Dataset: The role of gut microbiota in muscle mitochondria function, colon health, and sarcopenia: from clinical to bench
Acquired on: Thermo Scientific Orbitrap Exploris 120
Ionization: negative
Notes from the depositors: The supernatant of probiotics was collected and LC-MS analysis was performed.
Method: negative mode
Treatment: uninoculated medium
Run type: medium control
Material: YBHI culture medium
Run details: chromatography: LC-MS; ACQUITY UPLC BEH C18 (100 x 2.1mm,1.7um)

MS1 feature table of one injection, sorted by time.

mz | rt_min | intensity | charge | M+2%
340.2 | 3.32 | 2.3e5 | - | -
353.7 | 3.32 | 2.1e5 | - | -
336.1 | 3.32 | 2.1e5 | - | -
664.3 | 3.32 | 2.0e5 | - | -
482.2 | 3.32 | 1.9e5 | - | -
197.1 | 3.32 | 1.9e5 | - | -
652.3 | 3.32 | 1.8e5 | - | -
352.0 | 3.32 | 1.7e5 | - | -
360.7 | 3.32 | 1.7e5 | - | -
211.1 | 3.32 | 1.7e5 | - | -
601.3 | 3.32 | 1.6e5 | - | -
101.0 | 3.34 | 7.4e5 | - | -
642.3 | 3.35 | 8.2e5 | - | -
827.4 | 3.35 | 3.7e5 | 1 | -
857.4 | 3.35 | 2.7e5 | - | -
530.3 | 3.35 | 2.7e5 | - | -
550.2 | 3.35 | 2.3e5 | - | -
393.1 | 3.35 | 2.1e5 | - | -
534.3 | 3.35 | 1.9e5 | 1 | -
651.4 | 3.35 | 1.9e5 | - | -
539.2 | 3.35 | 1.8e5 | - | -
445.2 | 3.36 | 1.8e6 | - | -
455.2 | 3.36 | 1.4e6 | - | -
278.1 | 3.36 | 5.4e5 | - | -
361.1 | 3.36 | 4.8e5 | - | -
424.2 | 3.36 | 4.0e5 | - | -
624.3 | 3.36 | 4.0e5 | 1 | -
511.2 | 3.36 | 3.4e5 | - | -
449.2 | 3.36 | 2.8e5 | - | -
220.1 | 3.36 | 2.5e5 | - | -
479.2 | 3.36 | 1.8e5 | - | -
284.2 | 3.36 | 1.7e5 | - | -
230.1 | 3.37 | 3.2e6 | - | -
385.2 | 3.37 | 2.8e6 | - | -
543.3 | 3.37 | 2.6e6 | 1 | -
201.1 | 3.37 | 2.5e6 | - | -
406.2 | 3.37 | 2.4e6 | 1 | -
431.2 | 3.37 | 2.4e6 | - | -
586.3 | 3.37 | 2.1e6 | 1 | 14
316.1 | 3.37 | 1.8e6 | - | -
545.2 | 3.37 | 1.6e6 | - | -
202.1 | 3.37 | 1.5e6 | 1 | -
267.1 | 3.37 | 1.3e6 | 1 | 20
260.1 | 3.37 | 1.3e6 | - | -
442.2 | 3.37 | 1.1e6 | - | -
372.2 | 3.37 | 1.1e6 | - | -
113.0 | 3.37 | 9.1e5 | - | -
709.4 | 3.37 | 8.7e5 | - | -
259.1 | 3.37 | 8.5e5 | - | -
459.2 | 3.37 | 8.3e5 | - | -
461.2 | 3.37 | 7.8e5 | - | -
486.2 | 3.37 | 7.8e5 | - | -
390.1 | 3.37 | 7.4e5 | - | -
362.1 | 3.37 | 7.2e5 | - | -
255.2 | 3.37 | 6.8e5 | - | -
485.2 | 3.37 | 6.8e5 | - | -
765.4 | 3.37 | 6.0e5 | - | -
191.0 | 3.37 | 5.7e5 | - | -
376.1 | 3.37 | 5.5e5 | - | -
214.1 | 3.37 | 5.3e5 | - | -
348.1 | 3.37 | 5.0e5 | - | -
709.9 | 3.37 | 5.0e5 | - | -
104.0 | 3.37 | 4.9e5 | - | -
384.2 | 3.37 | 4.8e5 | - | -
80.9 | 3.37 | 4.6e5 | - | -
441.2 | 3.37 | 4.6e5 | - | -
480.2 | 3.37 | 4.3e5 | - | -
312.1 | 3.37 | 4.1e5 | - | -
285.1 | 3.37 | 3.6e5 | - | -
532.2 | 3.37 | 3.4e5 | - | -
557.2 | 3.37 | 3.3e5 | - | -
326.2 | 3.37 | 3.2e5 | - | -
377.2 | 3.37 | 3.1e5 | - | -
447.2 | 3.37 | 3.0e5 | - | -
353.1 | 3.37 | 3.0e5 | - | -
502.2 | 3.37 | 3.0e5 | - | -
438.2 | 3.37 | 2.9e5 | - | -
520.2 | 3.37 | 2.8e5 | - | -
754.4 | 3.37 | 2.6e5 | - | -
761.9 | 3.37 | 2.6e5 | - | -
584.3 | 3.37 | 2.3e5 | - | -
222.1 | 3.37 | 2.1e5 | - | -
533.3 | 3.37 | 1.9e5 | - | -
333.1 | 3.37 | 1.9e5 | - | -
590.3 | 3.37 | 1.9e5 | - | -
1083.1 | 3.37 | 1.8e5 | - | -
570.3 | 3.37 | 1.5e5 | - | -
160.1 | 3.37 | 1.5e5 | - | -
495.2 | 3.38 | 1.8e6 | - | -
660.3 | 3.38 | 1.4e6 | 1 | -
707.3 | 3.38 | 1.2e6 | - | -
327.1 | 3.38 | 8.8e5 | - | -
573.3 | 3.38 | 8.7e5 | - | -
751.4 | 3.38 | 8.6e5 | - | -
403.2 | 3.38 | 8.1e5 | - | -
365.2 | 3.38 | 6.8e5 | - | -
641.8 | 3.38 | 6.7e5 | - | -
764.9 | 3.38 | 6.3e5 | 1 | -
251.1 | 3.38 | 5.8e5 | - | -
320.2 | 3.38 | 5.8e5 | - | -
